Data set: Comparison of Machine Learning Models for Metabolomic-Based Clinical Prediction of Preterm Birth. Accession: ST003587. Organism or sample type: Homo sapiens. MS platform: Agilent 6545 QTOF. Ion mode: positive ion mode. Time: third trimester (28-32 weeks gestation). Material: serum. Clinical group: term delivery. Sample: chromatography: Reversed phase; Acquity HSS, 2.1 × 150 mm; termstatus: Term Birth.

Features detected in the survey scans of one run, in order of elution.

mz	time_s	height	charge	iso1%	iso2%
197.594	597	1.3e3	2	29	-
177.080	597	1.1e3	-	-	-
275.162	597	5.1e2	-	-	-
619.304	597	4.8e2	-	-	-
274.180	597	3.1e3	1	17	-
315.195	597	2.4e3	1	18	-
400.125	597	2.3e3	1	17	24
218.106	597	1.1e3	-	-	-
236.095	597	8.5e2	-	-	-
349.167	597	2.2e3	2	45	-
332.138	597	2.1e3	1	19	30
368.218	597	1.3e3	-	-	-
421.745	597	1.2e3	2	59	-
337.176	597	7.6e2	-	-	-
641.287	597	6.3e2	-	-	-
452.124	597	6.0e2	-	-	-
723.485	598	3.6e3	1	34	-
393.157	598	3.1e3	1	20	-
489.338	598	2.8e3	1	36	-
332.190	598	1.2e3	-	-	-
546.353	598	1.0e3	1	27	-
317.208	598	7.6e2	-	-	-
165.054	598	7.3e2	-	-	-
435.134	598	7.2e2	-	-	-
221.117	598	5.5e2	-	-	-
451.265	598	5.4e2	-	-	-
332.221	598	2.8e3	1	22	-
670.314	598	1.3e3	1	42	-
410.147	598	9.4e2	-	-	-
350.167	598	8.3e2	2	33	-
203.107	598	8.2e2	-	-	-
482.754	598	7.3e2	2	75	-
639.384	598	7.1e2	-	-	-
310.668	598	5.2e2	-	-	-
253.142	598	5.1e2	-	-	-
328.179	598	3.2e3	2	45	-
249.184	598	2.9e3	1	17	-
449.148	598	1.7e3	1	25	-
206.101	599	3.3e3	2	25	-
370.257	599	1.2e3	1	28	-
165.075	599	7.5e2	-	-	-
297.239	599	7.5e2	-	-	-
408.121	599	5.9e2	-	-	-
333.202	599	4.8e2	-	-	-
107.966	599	1.0e3	-	-	-
359.218	599	8.5e2	-	-	-
162.100	599	5.2e2	-	-	-
351.213	599	4.8e2	-	-	-
142.976	599	1.5e3	-	-	-
570.354	600	4.8e2	-	-	-
479.319	600	5.7e2	-	-	-
490.310	600	3.5e3	2	51	-
437.212	600	4.8e2	-	-	-
539.317	601	3.0e3	-	-	-
629.396	601	8.6e2	2	73	-
269.208	601	7.7e2	-	-	-
400.722	601	6.0e2	2	70	-
476.273	601	2.3e3	-	-	-
487.832	602	8.3e2	2	67	-
495.292	602	5.7e2	-	-	-
305.208	602	1.1e3	-	-	-
246.623	602	9.8e2	2	32	-
477.276	602	5.2e2	-	-	-
261.182	603	7.6e2	-	-	-
327.192	603	2.0e3	1	23	-
607.383	603	1.2e3	1	24	-
437.193	603	5.6e2	-	-	-
465.819	604	8.8e2	2	59	-
429.142	604	7.6e2	-	-	-
469.300	604	6.7e2	-	-	-
279.194	604	5.8e2	-	-	-
457.306	604	5.0e2	2	59	-
607.884	605	7.2e2	-	-	-
202.591	605	6.5e2	-	-	-
339.191	605	7.1e2	-	-	-
329.207	605	6.3e2	-	-	-
140.068	606	2.4e3	-	-	-
467.260	606	2.7e3	1	24	-
595.255	606	6.0e2	-	-	-
298.144	607	1.1e3	-	-	-
525.298	607	7.4e2	-	-	-
499.347	607	5.6e2	-	-	-
521.329	607	5.3e2	-	-	-
991.670	607	1.8e3	1	48	-
313.670	607	6.9e2	-	-	-
808.474	607	5.5e2	2	86	-
913.604	607	5.1e2	-	-	-
765.986	607	1.7e3	2	85	-
580.290	607	1.5e3	-	-	-
296.145	607	7.0e2	-	-	-
762.978	607	6.9e2	2	77	-
526.302	607	6.9e2	-	-	-
534.292	607	6.5e2	-	-	-
280.171	607	5.6e2	-	-	-
269.643	607	5.1e2	-	-	-
603.298	608	3.5e3	1	23	-
597.280	608	1.4e3	-	-	-
540.317	608	8.0e2	2	53	-
295.642	608	7.6e2	-	-	-
618.245	608	5.6e2	-	-	-
297.146	608	2.7e3	2	34	-
524.298	608	9.3e2	2	64	-
276.633	608	8.9e2	2	34	-
221.117	608	4.8e2	-	-	-
292.654	608	1.5e3	2	37	-
445.312	608	6.9e2	-	-	-
585.370	609	1.5e3	-	-	-
312.229	609	5.9e2	-	-	-
267.172	609	2.3e3	-	-	-
299.161	609	7.5e2	-	-	-
405.732	609	5.2e2	-	-	-
98.984	610	9.7e2	-	-	-
585.872	610	8.7e2	2	55	-
663.427	610	6.1e2	-	-	-
443.806	611	8.5e2	-	-	-
869.578	611	7.9e2	-	-	-
582.893	611	4.8e2	2	65	-
369.098	613	1.3e3	-	-	-
371.095	613	1.1e3	-	-	-
343.223	614	1.4e3	1	32	-
522.354	614	3.2e3	1	25	-
563.357	615	2.3e3	2	54	-
319.223	615	2.0e3	-	-	-
544.336	615	1.0e3	1	45	-
280.654	615	9.9e2	2	32	-
560.879	616	5.8e2	2	61	-
345.166	616	5.1e2	-	-	-
140.951	617	6.9e2	-	-	-
287.197	617	7.6e2	-	-	-
826.555	617	5.2e2	-	-	-
204.139	618	1.7e3	-	-	-
347.255	618	5.4e2	-	-	-
825.553	619	1.3e3	-	-	-
421.793	619	7.6e2	2	45	-
157.083	619	1.1e3	-	-	-
538.866	619	7.9e2	-	-	-
425.275	619	5.0e2	-	-	-
592.409	620	7.5e2	-	-	-
541.344	620	2.5e3	2	62	-
480.307	620	2.1e3	1	25	-
409.767	621	5.6e2	-	-	-
297.240	621	4.9e2	-	-	-
259.631	621	4.9e2	-	-	-
502.289	621	6.8e2	-	-	-
207.587	621	4.8e2	-	-	-
257.150	621	4.8e2	-	-	-
198.602	621	1.3e3	2	34	-
157.575	621	1.2e3	-	-	-
658.417	621	5.8e2	2	70	-
438.297	622	9.3e2	-	-	-
291.161	622	7.2e2	2	42	-
399.174	622	1.9e3	1	21	-
393.157	622	1.1e3	-	-	-
416.164	622	1.0e3	-	-	-
347.181	622	9.4e2	-	-	-
224.093	622	8.4e2	2	37	-
410.147	622	6.8e2	-	-	-
639.385	622	5.4e2	-	-	-
221.116	622	5.3e2	-	-	-
591.406	623	2.8e3	-	-	-
409.265	623	1.2e3	-	-	-
795.542	623	1.1e3	-	-	-
333.145	623	1.7e3	1	20	-
328.179	623	7.8e2	-	-	-
354.262	623	6.6e2	-	-	-
249.184	623	1.7e3	-	-	-
516.853	624	7.3e2	2	60	-
569.298	624	9.1e2	-	-	-
508.339	624	5.2e2	-	-	-
531.351	624	3.6e3	1	23	-
285.153	624	2.4e3	2	35	-
548.378	624	1.4e3	1	26	-
513.340	624	1.0e3	1	34	-
575.315	624	6.9e2	-	-	-
782.529	624	6.7e2	-	-	-
294.140	624	5.0e2	-	-	-
576.408	625	5.9e2	-	-	-
519.331	625	3.1e3	2	54	-
365.135	625	1.1e3	-	-	-
489.338	625	7.4e2	-	-	-
263.198	626	3.4e3	1	15	-
402.258	626	2.4e3	1	13	-
445.312	626	1.4e3	1	24	-
781.526	627	2.0e3	-	-	-
520.334	627	7.3e2	-	-	-
401.286	627	3.2e3	1	19	-
402.759	627	1.2e3	-	-	-
289.641	627	1.1e3	2	35	-
341.207	627	7.3e2	-	-	-
290.639	627	5.4e2	-	-	-
104.107	628	9.0e2	-	-	-
636.404	628	7.9e2	2	71	-
401.124	628	5.1e2	-	-	-
606.306	628	4.9e2	-	-	-
459.294	629	2.7e3	1	20	-
476.320	629	1.9e3	1	27	-
504.350	629	1.5e3	1	26	-
503.258	629	7.3e2	-	-	-
299.161	630	1.7e3	1	17	-
249.124	630	1.7e3	2	32	-
322.237	630	7.1e2	-	-	-
498.321	630	5.6e2	-	-	-
497.241	630	5.9e2	-	-	-
482.358	631	5.5e2	-	-	-
614.391	631	1.2e3	-	-	-
494.840	631	9.1e2	2	52	-
346.132	632	6.3e2	-	-	-
547.380	632	1.6e3	-	-	-
91.008	632	1.1e3	-	-	-
737.501	633	2.4e3	1	39	-
614.893	633	1.0e3	-	-	-
380.245	633	6.8e2	-	-	-
321.239	634	6.9e2	-	-	-
459.789	635	5.1e2	-	-	-
289.213	635	5.0e2	-	-	-
397.197	636	5.3e2	-	-	-
331.187	637	5.4e2	-	-	-
475.305	637	3.5e3	-	-	-
589.900	637	5.0e2	-	-	-
473.328	637	5.3e2	-	-	-
475.806	638	1.6e3	-	-	-
592.378	638	1.3e3	2	66	-
317.208	638	6.2e2	-	-	-
361.233	638	4.8e2	-	-	-
399.198	638	1.8e3	1	25	-
236.164	639	1.8e3	1	15	-
179.082	639	1.7e3	-	-	-
300.090	639	8.1e2	-	-	-
296.152	639	2.8e3	2	37	-
316.665	639	1.3e3	2	47	-
399.249	639	1.2e3	-	-	-
187.567	639	5.6e2	-	-	-
158.067	639	5.2e2	-	-	-
161.096	640	1.9e3	-	-	-
57.069	640	8.1e2	-	-	-
434.238	640	6.2e2	-	-	-
318.206	640	5.2e2	-	-	-
142.976	640	1.6e3	-	-	-
259.064	640	9.4e2	-	-	-
464.313	640	6.4e2	-	-	-
69.994	640	2.9e3	-	-	-
101.950	640	1.8e3	-	-	-
299.161	640	1.3e3	-	-	-
570.867	641	9.7e2	-	-	-
472.827	641	8.3e2	-	-	-
283.224	642	1.5e3	1	21	-
694.477	642	7.1e2	-	-	-
342.149	642	4.8e2	-	-	-
567.887	642	5.4e2	2	80	-
693.474	643	2.2e3	-	-	-
570.365	643	1.6e3	-	-	-
70.991	644	1.5e3	-	-	-
454.294	644	5.0e2	-	-	-
327.249	645	9.0e2	-	-	-
503.353	645	4.8e2	-	-	-
371.275	645	9.6e2	-	-	-
450.815	645	7.8e2	-	-	-
91.505	646	3.6e3	-	-	-
453.292	646	3.0e3	-	-	-
453.793	647	1.4e3	-	-	-
397.197	647	6.1e2	-	-	-
883.594	647	4.8e2	-	-	-
335.124	648	1.7e3	1	17	-
567.348	648	7.9e2	-	-	-
92.503	648	6.4e2	-	-	-
367.187	649	1.2e3	-	-	-
548.352	649	2.1e3	2	54	-
409.197	651	2.9e3	-	-	-
545.874	651	5.5e2	-	-	-
438.788	651	6.9e2	-	-	-
431.279	652	2.2e3	-	-	-
438.287	653	1.2e3	-	-	-
649.448	653	1.4e3	1	38	-
431.780	653	9.6e2	-	-	-
853.583	653	5.7e2	-	-	-
643.412	653	5.6e2	-	-	-
428.801	653	5.3e2	-	-	-
314.305	654	1.2e3	-	-	-
269.247	654	8.2e2	-	-	-
839.568	654	7.5e2	-	-	-
239.131	654	5.0e2	-	-	-
495.292	655	2.5e3	1	25	-
339.156	655	1.5e3	1	20	44
223.988	655	5.5e2	-	-	-
149.024	656	2.7e3	1	11	-
579.291	656	1.8e3	1	35	-
279.158	657	2.7e3	1	28	-
526.841	657	1.2e3	2	35	-
523.861	657	6.2e2	-	-	-
324.216	657	2.7e3	1	19	-
409.197	657	3.1e3	1	28	-
411.092	658	8.6e2	1	45	-
526.339	658	1.9e3	1	21	-
621.399	659	8.0e2	-	-	-
621.901	661	5.7e2	-	-	-
355.245	662	4.8e2	-	-	-
92.006	662	5.8e2	-	-	-
795.542	663	1.0e3	1	41	-
409.265	663	1.2e3	2	53	-
501.848	663	6.2e2	2	60	-
504.326	664	2.3e3	-	-	-
124.964	664	8.5e2	-	-	-
488.810	664	5.8e2	-	-	-
605.421	664	5.7e2	-	-	-
327.228	665	1.3e3	1	21	-
599.386	665	8.0e2	-	-	-
504.827	666	9.8e2	2	37	-
182.962	666	6.0e2	-	-	-
283.224	667	3.5e3	1	14	-
327.249	667	6.0e2	-	-	-
186.584	668	7.0e2	-	-	-
599.888	669	5.8e2	-	-	-
751.516	672	7.8e2	1	45	-
361.176	672	2.7e3	1	21	-
577.373	672	8.8e2	-	-	-
479.835	673	5.4e2	-	-	-
482.313	673	1.9e3	2	45	-
581.364	673	4.8e2	-	-	-
577.874	675	6.1e2	-	-	-
366.206	675	8.1e2	-	-	-
349.177	676	1.7e3	1	24	-
391.186	677	1.2e3	1	26	-
190.599	678	6.9e2	-	-	-
211.112	678	1.3e3	2	30	-
385.168	678	1.3e3	-	-	-
173.132	678	5.2e2	-	-	-
301.214	678	5.0e2	-	-	-
439.188	679	2.9e3	1	23	35
555.360	679	9.2e2	-	-	-
509.307	679	1.3e3	1	24	-
167.596	679	5.3e2	-	-	-
460.268	679	5.1e2	-	-	-
362.179	681	5.0e2	-	-	-
460.801	681	6.9e2	-	-	-
467.809	682	7.1e2	-	-	-
555.861	682	5.8e2	-	-	-
707.490	682	5.3e2	-	-	-
460.300	683	1.2e3	-	-	-
467.307	683	1.2e3	-	-	-
361.176	685	2.0e3	-	-	-
313.213	686	6.1e2	-	-	-
327.228	688	1.3e3	-	-	-
479.260	688	8.3e2	-	-	-
423.318	688	4.8e2	-	-	-
723.427	688	2.0e3	1	47	-
201.976	689	1.4e3	-	-	-
114.956	689	5.8e2	-	-	-
203.971	689	6.1e2	-	-	-
321.239	689	1.3e3	-	-	-
145.955	690	5.4e2	-	-	-
517.369	691	5.2e2	-	-	-
303.230	691	5.2e2	-	-	-
233.190	692	9.5e2	-	-	-
533.346	693	6.8e2	-	-	-
429.317	693	5.1e2	-	-	-
438.287	694	6.1e2	-	-	-
512.502	697	2.0e3	1	36	-
511.333	698	6.8e2	2	57	-
425.213	700	9.1e2	-	-	-
376.317	702	8.9e2	-	-	-
311.218	703	6.3e2	-	-	-
297.239	706	2.7e3	-	-	-
341.265	706	7.4e2	-	-	-
103.955	706	2.4e3	-	-	-
332.279	707	8.3e2	-	-	-
199.169	707	9.2e2	-	-	-
111.117	707	8.5e2	-	-	-
496.830	709	5.2e2	-	-	-
489.320	709	5.7e2	-	-	-
359.150	710	7.0e2	-	-	-
496.329	711	9.8e2	-	-	-
335.150	715	2.1e3	1	20	-
279.231	715	5.6e2	-	-	-
466.533	716	1.2e3	1	44	-
337.146	716	7.5e2	-	-	-
473.285	717	8.3e2	1	35	-
355.281	719	1.2e3	1	25	-
311.255	719	2.2e3	-	-	-
541.537	721	1.0e3	-	-	-
347.195	721	6.6e2	-	-	-
374.302	721	5.6e2	-	-	-
489.353	721	1.6e3	1	34	-
509.379	721	1.0e3	1	29	-
140.068	721	9.3e2	-	-	-
540.534	722	3.0e3	-	-	-
531.364	722	5.9e2	-	-	-
511.335	722	5.6e2	-	-	-
285.135	722	5.1e2	-	-	-
460.362	722	2.3e3	1	24	-
326.162	722	1.2e3	-	-	-
491.369	722	5.5e2	-	-	-
527.255	722	5.3e2	-	-	-
603.312	722	5.1e2	-	-	-
226.952	722	2.4e3	-	-	-
90.976	722	1.6e3	-	-	-
158.964	722	1.5e3	-	-	-
421.109	722	7.6e2	-	-	-
487.337	722	6.4e2	-	-	-
328.157	723	5.1e2	-	-	-
394.149	723	5.0e2	-	-	-
